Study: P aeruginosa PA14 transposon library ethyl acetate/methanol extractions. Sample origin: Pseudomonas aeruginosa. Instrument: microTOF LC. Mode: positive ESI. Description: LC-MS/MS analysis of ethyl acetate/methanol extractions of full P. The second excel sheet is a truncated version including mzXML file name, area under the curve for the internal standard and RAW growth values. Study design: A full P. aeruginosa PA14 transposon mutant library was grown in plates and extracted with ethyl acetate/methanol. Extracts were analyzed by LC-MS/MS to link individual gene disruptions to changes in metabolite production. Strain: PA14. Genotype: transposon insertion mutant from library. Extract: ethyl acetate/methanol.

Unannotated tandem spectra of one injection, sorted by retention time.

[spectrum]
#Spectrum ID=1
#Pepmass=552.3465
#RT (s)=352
# peak_mz;height
97.096;7
98.976;8
115.073;6
154.126;11
159.001;14
159.063;10
163.151;16
169.045;21
171.137;31
179.026;16
181.161;17
199.173;8
204.030;8
207.015;7
211.131;33
221.030;12
232.123;8
237.112;7
238.124;8
239.165;23
245.045;8
263.038;8
272.197;8
273.131;14
285.196;7
287.126;7
305.142;7
315.111;8
331.133;10
357.043;10
357.190;82
385.224;10
409.295;100
410.906;7
462.267;7
537.351;7

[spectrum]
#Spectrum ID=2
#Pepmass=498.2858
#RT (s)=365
# peak_mz;height
71.046;2
97.102;4
107.087;3
174.054;13
181.120;19
188.067;4
189.074;4
191.057;23
192.070;6
193.056;2
230.107;4
235.075;3
244.172;3
274.181;3
275.174;5
276.159;100
277.164;11
278.168;4
313.374;3
340.310;3
346.156;4
498.280;3

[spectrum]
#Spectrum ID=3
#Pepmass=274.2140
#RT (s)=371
# peak_mz;height
146.068;5
148.083;5
154.062;4
159.071;8
170.084;7
172.068;5
175.066;8
186.058;8
195.072;3
200.080;4
214.122;3
217.145;4
244.167;3
245.169;3
258.185;31
259.198;21
260.181;8
270.189;5
272.200;29
274.215;100

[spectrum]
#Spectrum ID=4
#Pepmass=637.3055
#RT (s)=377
# peak_mz;height
69.072;4
83.048;5
141.069;4
147.109;6
165.043;6
197.134;5
229.122;7
234.137;4
239.045;16
260.152;4
314.198;5
337.022;25
338.022;3
339.030;7
354.999;6
393.083;20
394.086;7
395.078;6
421.242;4
441.242;4
469.121;15
469.227;5
495.402;4
525.172;32
526.190;10
527.194;4
578.342;3
581.044;4
581.242;100
582.239;20
583.219;3
617.348;6
637.300;17

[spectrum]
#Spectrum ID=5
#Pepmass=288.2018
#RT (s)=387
# peak_mz;height
130.064;4
132.046;5
146.063;5
147.067;9
148.076;2
159.062;2
161.071;3
162.059;7
172.080;2
174.055;3
174.134;2
175.063;44
176.071;5
179.069;2
184.080;2
186.056;40
187.061;4
188.071;10
189.083;3
196.070;3
200.076;4
202.084;7
204.176;2
213.106;2
225.126;3
230.155;2
244.171;3
245.168;2
258.100;2
258.188;9
268.160;3
272.198;16
273.209;10
274.212;3
286.180;46
288.204;100

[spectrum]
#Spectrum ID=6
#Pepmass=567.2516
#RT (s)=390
# peak_mz;height
81.079;9
105.069;8
159.063;8
177.113;7
179.095;9
265.048;6
268.024;7
268.170;7
270.178;6
283.294;5
286.178;8
294.061;100
295.062;33
301.117;6
301.217;5
304.211;6
309.336;7
310.166;9
310.323;5
311.289;5
313.136;6
317.256;5
330.180;12
346.155;6
364.136;5
368.345;7
369.349;7
378.246;5
434.293;7
523.264;6
564.381;10
565.372;5
567.245;30

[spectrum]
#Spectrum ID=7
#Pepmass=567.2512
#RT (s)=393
# peak_mz;height
107.087;4
146.090;5
149.133;4
163.009;3
181.156;4
183.048;4
186.053;3
188.096;4
191.174;5
210.203;4
220.151;3
223.112;2
232.141;3
247.238;3
252.092;4
260.151;5
265.245;4
266.065;4
266.252;4
267.067;5
270.177;4
286.186;3
294.062;100
294.321;2
295.066;20
299.305;3
300.243;3
327.347;3
348.126;5
363.114;2
396.307;3
479.011;4
563.462;4
564.592;2
567.245;29

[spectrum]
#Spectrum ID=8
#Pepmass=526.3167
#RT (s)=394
# peak_mz;height
135.118;10
146.059;11
154.133;9
174.046;13
175.065;10
180.085;10
181.122;26
191.058;43
205.060;9
212.139;11
225.154;8
251.037;14
257.147;7
258.135;21
270.184;11
272.203;7
287.175;5
288.189;13
289.192;9
303.177;8
304.190;100
305.188;11
381.251;7
386.208;8
468.274;7
470.207;8
489.164;7
523.359;8
524.418;7

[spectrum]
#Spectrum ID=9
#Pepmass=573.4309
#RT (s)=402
# peak_mz;height
175.057;6
228.108;9
286.179;10
288.192;6
298.237;8
301.084;8
301.814;8
334.180;11
368.148;7
373.204;10
383.046;7
383.208;7
484.257;7
571.360;5
571.526;6
573.428;100

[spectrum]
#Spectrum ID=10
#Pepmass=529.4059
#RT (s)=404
# peak_mz;height
149.056;8
157.075;8
217.135;7
265.961;7
274.152;6
286.208;8
299.206;6
305.134;6
357.187;5
464.296;5
500.351;7
526.346;6
527.298;11
529.399;100

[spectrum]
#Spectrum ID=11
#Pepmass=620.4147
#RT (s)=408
# peak_mz;height
89.060;13
133.088;10
166.092;15
177.121;12
190.039;10
260.162;9
276.161;10
286.176;22
309.021;15
309.324;10
329.142;9
333.198;10
357.356;10
363.273;11
377.205;17
463.253;9
531.755;10
573.387;9
597.179;11
620.414;100

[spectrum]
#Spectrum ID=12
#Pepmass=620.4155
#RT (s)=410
# peak_mz;height
96.043;13
117.093;6
133.089;7
161.127;9
177.104;7
188.102;8
205.198;6
273.099;7
287.105;7
334.188;6
338.338;6
392.258;8
394.433;6
476.268;7
506.330;8
519.364;7
533.344;5
582.452;5
599.348;9
613.380;6
617.467;19
618.458;5
620.408;100
